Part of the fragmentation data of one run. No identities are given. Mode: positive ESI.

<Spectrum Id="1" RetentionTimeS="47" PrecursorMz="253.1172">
<mz_array>81.0681 97.0597 139.0369 159.0488 163.1549 175.1075 193.0945 199.0272 208.0393 212.0503 235.1021 237.2136 253.1133</mz_array>
<intensity_array>5 11 7 4 5 4 6 5 10 5 6 3 100</intensity_array>
</Spectrum>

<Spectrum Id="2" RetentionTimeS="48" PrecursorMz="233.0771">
<mz_array>105.0304 167.0339 193.0053 197.0952 211.9179 222.0735 231.0462 233.0757</mz_array>
<intensity_array>8 12 5 4 9 3 5 100</intensity_array>
</Spectrum>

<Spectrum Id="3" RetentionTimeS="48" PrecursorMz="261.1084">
<mz_array>151.1111 174.1039 225.0990 261.1085</mz_array>
<intensity_array>9 10 15 100</intensity_array>
</Spectrum>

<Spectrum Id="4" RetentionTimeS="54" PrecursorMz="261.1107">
<mz_array>120.0435 167.0560</mz_array>
<intensity_array>73 100</intensity_array>
</Spectrum>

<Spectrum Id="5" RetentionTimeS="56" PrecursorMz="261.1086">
<mz_array>102.0217 127.9906 225.0634 261.1089</mz_array>
<intensity_array>12 5 6 100</intensity_array>
</Spectrum>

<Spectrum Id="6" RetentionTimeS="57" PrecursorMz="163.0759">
<mz_array>105.0331 163.0798</mz_array>
<intensity_array>26 100</intensity_array>
</Spectrum>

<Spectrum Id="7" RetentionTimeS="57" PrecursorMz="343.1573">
<mz_array>105.0386 163.0764 164.0761 164.1110 235.0918 253.1982 267.0227 270.0290 270.9967 285.0651 300.8210 313.0456 322.0667 341.2616</mz_array>
<intensity_array>17 100 6 6 8 6 7 5 7 9 5 6 7 8</intensity_array>
</Spectrum>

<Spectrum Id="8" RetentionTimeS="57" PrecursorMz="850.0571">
<mz_array>152.9768 187.0244 228.8985 245.9455 268.0196 275.9268 319.9240 337.0741 367.9257 386.0807 431.8687 461.9961 480.0102 543.9365 553.0219 655.9777 675.9500 675.9883 676.9596 693.9431 789.8823 807.9219 808.0135 808.9802 809.0058 809.0532 809.9726 850.0535</mz_array>
<intensity_array>12 13 14 10 19 14 14 14 14 18 11 11 10 11 13 12 31 15 15 11 13 35 100 20 22 14 13 76</intensity_array>
</Spectrum>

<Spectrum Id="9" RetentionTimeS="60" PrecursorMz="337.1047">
<mz_array>335.1172 337.1008</mz_array>
<intensity_array>5 100</intensity_array>
</Spectrum>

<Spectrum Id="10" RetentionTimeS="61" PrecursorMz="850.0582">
<mz_array>173.9891 228.9037 229.9272 236.9552 247.9013 248.8864 299.9060 319.9336 340.9093 431.9324 451.9698 482.9396 495.9594 498.9963 506.8938 562.0081 563.9476 580.8990 584.0013 675.9646 807.8605 807.9266 807.9981 808.9383 809.0150 809.9888 850.0699</mz_array>
<intensity_array>12 10 6 8 13 9 10 5 4 7 7 10 11 6 9 8 8 11 9 7 10 17 100 16 29 13 29</intensity_array>
</Spectrum>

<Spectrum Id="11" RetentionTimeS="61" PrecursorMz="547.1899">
<mz_array>178.9955 231.0076 233.0755 235.0807 261.0998 277.2117 293.1780 311.1555 337.1073 338.1012 339.0984 365.1383 544.1931</mz_array>
<intensity_array>13 10 31 9 3 12 10 7 100 32 9 26 8</intensity_array>
</Spectrum>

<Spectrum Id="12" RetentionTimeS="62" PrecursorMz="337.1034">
<mz_array>130.8865 335.2363 337.0985</mz_array>
<intensity_array>3 5 100</intensity_array>
</Spectrum>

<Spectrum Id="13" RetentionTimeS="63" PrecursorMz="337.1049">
<mz_array>336.9840 337.0314 337.1037 337.2480</mz_array>
<intensity_array>4 7 100 2</intensity_array>
</Spectrum>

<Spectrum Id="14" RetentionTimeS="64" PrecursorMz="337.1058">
<mz_array>321.1037 333.9723 334.2209</mz_array>
<intensity_array>100 52 66</intensity_array>
</Spectrum>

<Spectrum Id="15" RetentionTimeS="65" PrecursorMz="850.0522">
<mz_array>155.9485 230.1887 230.9611 235.9857 258.0550 319.9490 346.0681 387.0032 431.8914 431.9546 434.9924 449.9731 452.9408 461.9394 543.9197 545.9324 561.9295 656.9221 675.9584 676.0274 679.8846 807.3585 807.8260 808.0120 808.5441 809.0256 809.9596 850.0561</mz_array>
<intensity_array>14 14 10 14 9 15 14 8 7 14 8 8 11 11 13 7 9 13 11 7 12 12 12 100 12 26 8 38</intensity_array>
</Spectrum>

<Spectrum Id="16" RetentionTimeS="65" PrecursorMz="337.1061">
<mz_array>207.0773 236.7926</mz_array>
<intensity_array>100 71</intensity_array>
</Spectrum>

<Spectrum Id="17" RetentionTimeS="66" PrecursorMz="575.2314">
<mz_array>242.1790 261.1170 283.1312 285.8660 295.0362 308.0979 329.1605 337.1028 338.1129 365.0574 365.0951 365.1295 366.1249</mz_array>
<intensity_array>16 54 11 5 19 12 11 100 14 9 51 53 28</intensity_array>
</Spectrum>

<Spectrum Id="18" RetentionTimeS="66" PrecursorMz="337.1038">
<mz_array>336.0724 336.8263 337.0452 337.1094</mz_array>
<intensity_array>7 7 12 100</intensity_array>
</Spectrum>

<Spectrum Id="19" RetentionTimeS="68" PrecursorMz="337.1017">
<mz_array>75.5627 207.0022 337.1003</mz_array>
<intensity_array>12 6 100</intensity_array>
</Spectrum>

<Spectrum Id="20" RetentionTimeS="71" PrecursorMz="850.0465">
<mz_array>213.0105 245.9439 246.9244 248.9094 266.9056 289.9629 309.9769 319.9356 328.9591 338.9515 353.2200 379.9559 521.0140 563.9604 611.9506 655.9860 664.3831 675.9510 676.0127 676.9825 694.0344 729.1675 807.8808 807.9847 808.8531 808.9994 810.0101 850.0461</mz_array>
<intensity_array>10 14 16 19 8 13 16 14 13 17 15 9 9 7 8 18 5 8 15 21 7 10 8 100 8 24 15 39</intensity_array>
</Spectrum>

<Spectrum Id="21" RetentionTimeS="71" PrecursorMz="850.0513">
<mz_array>225.9284 247.9259 256.9807 261.9605 282.9277 348.9853 383.9467 408.9855 440.8523 441.9256 451.8987 451.9341 462.0011 543.9247 543.9596 563.9254 565.2333 581.9865 635.9774 661.8633 675.9959 676.9761 807.8397 808.0096 808.4091 809.0049 809.9340 850.0432</mz_array>
<intensity_array>12 11 11 11 9 13 12 12 11 19 13 12 10 11 13 12 10 11 9 14 13 10 26 100 11 29 10 51</intensity_array>
</Spectrum>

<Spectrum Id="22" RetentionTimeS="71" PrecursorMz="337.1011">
<mz_array>94.0598 249.0013 254.1585 296.1368 337.1003</mz_array>
<intensity_array>4 9 13 19 100</intensity_array>
</Spectrum>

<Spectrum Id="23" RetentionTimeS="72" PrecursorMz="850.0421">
<mz_array>188.1311 245.0096 248.9123 249.8898 256.9382 276.9699 278.9488 299.9264 337.9559 342.9429 344.9425 391.9283 544.9798 563.9761 628.9713 652.8876 656.9774 675.9464 675.9907 677.8803 807.8892 807.9431 807.9999 808.9717 809.0083 809.8715 809.9769 850.0452</mz_array>
<intensity_array>5 10 10 7 9 5 8 11 11 5 6 9 5 6 6 7 9 6 19 10 17 39 100 9 9 6 5 35</intensity_array>
</Spectrum>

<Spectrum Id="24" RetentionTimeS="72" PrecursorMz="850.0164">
<mz_array>247.9262 259.9607 290.9330 328.9595 339.9405 391.9389 451.9654 470.9495 523.9355 543.9538 544.9111 583.9954 655.9875 656.6490 675.8676 675.9594 676.0032 693.9871 735.8838 799.8997 807.8297 807.9824 808.0111 808.8954 809.0154 809.9677 812.1741 850.0075</mz_array>
<intensity_array>3 9 7 8 7 14 9 8 10 7 14 19 9 10 19 42 14 11 6 5 16 100 97 4 37 8 4 40</intensity_array>
</Spectrum>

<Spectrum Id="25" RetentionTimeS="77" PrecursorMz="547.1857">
<mz_array>188.0722 205.1047 233.0771 234.0553 253.0125 261.0924 337.0284 337.1077 337.1818 338.0930 338.8704 339.1132 345.0096 365.1297 406.8797 437.0267 527.2224</mz_array>
<intensity_array>5 6 19 9 9 11 9 100 5 27 3 13 6 6 6 5 7</intensity_array>
</Spectrum>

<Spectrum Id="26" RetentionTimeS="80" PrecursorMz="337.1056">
<mz_array>337.0526 337.0993</mz_array>
<intensity_array>11 100</intensity_array>
</Spectrum>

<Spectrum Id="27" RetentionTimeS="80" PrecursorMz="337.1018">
<mz_array>253.1445 337.0992</mz_array>
<intensity_array>4 100</intensity_array>
</Spectrum>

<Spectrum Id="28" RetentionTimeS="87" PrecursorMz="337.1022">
<mz_array>109.0942 270.0534 335.2164 337.0996</mz_array>
<intensity_array>11 8 4 100</intensity_array>
</Spectrum>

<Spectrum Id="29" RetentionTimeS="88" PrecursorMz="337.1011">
<mz_array>183.1029 335.1652 337.1007</mz_array>
<intensity_array>24 7 100</intensity_array>
</Spectrum>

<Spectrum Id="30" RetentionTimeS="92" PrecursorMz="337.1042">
<mz_array>214.7170 335.0348 337.1087</mz_array>
<intensity_array>3 12 100</intensity_array>
</Spectrum>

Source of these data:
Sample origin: Homo sapiens
MS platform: maXis
Study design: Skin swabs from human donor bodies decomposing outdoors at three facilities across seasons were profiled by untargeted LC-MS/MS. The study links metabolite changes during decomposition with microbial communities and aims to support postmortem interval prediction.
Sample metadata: treatment: decomposition of donor body outdoors; method: reverse phase C18, positive ESI, maXis II; material: skin swab; clinical group: deceased; extract: 80% methanol
Title: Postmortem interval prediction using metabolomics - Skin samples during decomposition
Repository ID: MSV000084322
